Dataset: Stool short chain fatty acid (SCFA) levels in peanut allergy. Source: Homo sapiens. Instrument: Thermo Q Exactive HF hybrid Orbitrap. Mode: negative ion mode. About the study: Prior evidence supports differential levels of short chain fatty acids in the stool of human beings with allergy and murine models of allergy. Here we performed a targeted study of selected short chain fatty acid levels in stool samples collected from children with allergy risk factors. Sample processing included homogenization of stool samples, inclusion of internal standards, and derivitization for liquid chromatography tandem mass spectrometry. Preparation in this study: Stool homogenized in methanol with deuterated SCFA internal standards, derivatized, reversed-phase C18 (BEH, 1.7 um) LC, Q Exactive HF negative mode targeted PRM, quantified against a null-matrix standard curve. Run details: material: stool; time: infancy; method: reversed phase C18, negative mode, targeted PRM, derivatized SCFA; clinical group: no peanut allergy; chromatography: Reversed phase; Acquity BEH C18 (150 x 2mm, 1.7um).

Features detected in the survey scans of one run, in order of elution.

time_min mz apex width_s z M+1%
9.38 248.080 7.3e3 1 - -
9.38 322.998 7.0e3 8 - -
9.38 402.187 1.3e4 2 - -
9.38 165.894 1.2e4 12 - -
9.38 321.157 7.3e3 2 - -
9.38 219.950 6.6e3 5 - -
9.39 407.036 6.2e3 4 - -
9.39 230.989 9.6e3 10 - -
9.39 168.836 8.6e3 11 - -
9.39 249.019 7.3e3 4 - -
9.39 219.845 6.8e3 3 - -
9.39 269.022 6.2e3 3 - -
9.40 199.805 1.3e4 11 - -
9.40 185.027 5.9e3 3 - -
9.41 399.068 2.1e4 3 - -
9.41 265.911 2.0e4 13 - -
9.41 449.016 1.2e4 2 - -
9.41 376.986 1.2e4 11 - -
9.41 445.073 1.1e4 2 - -
9.41 329.043 8.3e3 9 - -
9.41 332.078 1.4e4 3 - -
9.41 466.953 7.6e3 2 - -
9.41 283.947 6.5e3 5 - -
9.41 259.934 6.2e3 2 - -
9.42 292.011 5.9e3 3 - -
9.42 442.895 9.2e3 10 - -
9.42 350.859 9.2e3 9 - -
9.42 350.989 7.1e3 5 - -
9.42 286.913 6.5e3 2 - -
9.42 272.899 6.3e3 2 - -
9.43 406.998 7.6e3 5 - -
9.43 214.049 7.0e3 2 - -
9.43 204.989 6.6e3 2 - -
9.43 417.018 6.4e3 3 - -
9.43 304.918 8.9e3 10 - -
9.43 153.868 8.1e3 10 - -
9.43 183.005 6.9e3 2 - -
9.43 162.998 5.7e3 2 - -
9.43 287.013 8.2e3 3 - -
9.43 417.117 8.0e3 2 - -
9.43 265.067 7.4e3 2 - -
9.44 327.992 8.8e3 4 - -
9.44 311.017 7.2e3 5 - -
9.44 307.891 6.1e3 2 - -
9.44 330.900 7.8e3 6 - -
9.44 219.950 6.5e3 2 - -
9.44 409.051 6.4e3 3 - -
9.45 174.998 9.9e3 7 - -
9.45 248.999 1.6e4 13 - -
9.45 413.006 6.0e3 1 - -
9.46 363.095 1.1e4 2 - -
9.46 459.128 7.2e3 1 - -
9.46 235.861 2.0e4 15 - -
9.46 336.076 1.2e4 2 - -
9.46 368.087 1.1e4 2 - -
9.47 279.955 1.2e4 12 - -
9.47 359.999 9.3e3 9 - -
9.47 313.165 8.5e3 11 - -
9.47 180.899 7.1e3 2 - -
9.47 315.834 9.1e3 9 - -
9.47 200.919 6.9e3 3 - -
9.47 325.863 1.1e4 10 - -
9.47 365.045 9.3e3 9 - -
9.47 443.017 7.2e3 5 - -
9.48 247.020 1.1e4 13 - -
9.48 349.031 1.1e4 5 - -
9.48 250.888 9.2e3 12 - -
9.48 343.868 1.4e4 12 - -
9.48 447.028 1.2e4 6 - -
9.48 329.007 1.2e4 6 - -
9.48 368.890 1.1e4 12 - -
9.48 215.013 1.1e4 11 - -
9.48 234.912 1.0e4 12 - -
9.48 403.002 9.8e3 8 - -
9.48 437.007 8.9e3 2 - -
9.48 249.019 7.7e3 2 - -
9.48 407.035 7.0e3 3 - -
9.49 338.989 2.2e4 20 - -
9.49 181.976 1.5e4 6 - -
9.49 229.010 1.4e4 13 - -
9.49 401.042 1.2e4 6 - -
9.49 406.997 7.3e3 2 - -
9.50 226.911 2.3e4 10 - -
9.50 289.008 2.0e4 4 - -
9.50 162.893 1.8e4 14 - -
9.50 267.007 1.7e4 4 - -
9.50 346.998 1.4e4 3 - -
9.50 423.008 2.1e4 5 - -
9.50 176.952 1.3e4 3 - -
9.50 168.991 1.1e4 9 - -
9.50 349.049 1.9e4 4 - -
9.50 429.037 1.6e4 3 - -
9.51 286.126 2.4e4 3 - -
9.51 417.129 2.3e4 4 - -
9.51 363.009 2.2e4 4 - -
9.51 236.999 2.1e4 5 - -
9.51 199.899 1.9e4 5 - -
9.51 245.002 1.8e4 4 - -
9.51 365.004 1.8e4 3 - -
9.51 173.118 1.7e4 7 - -
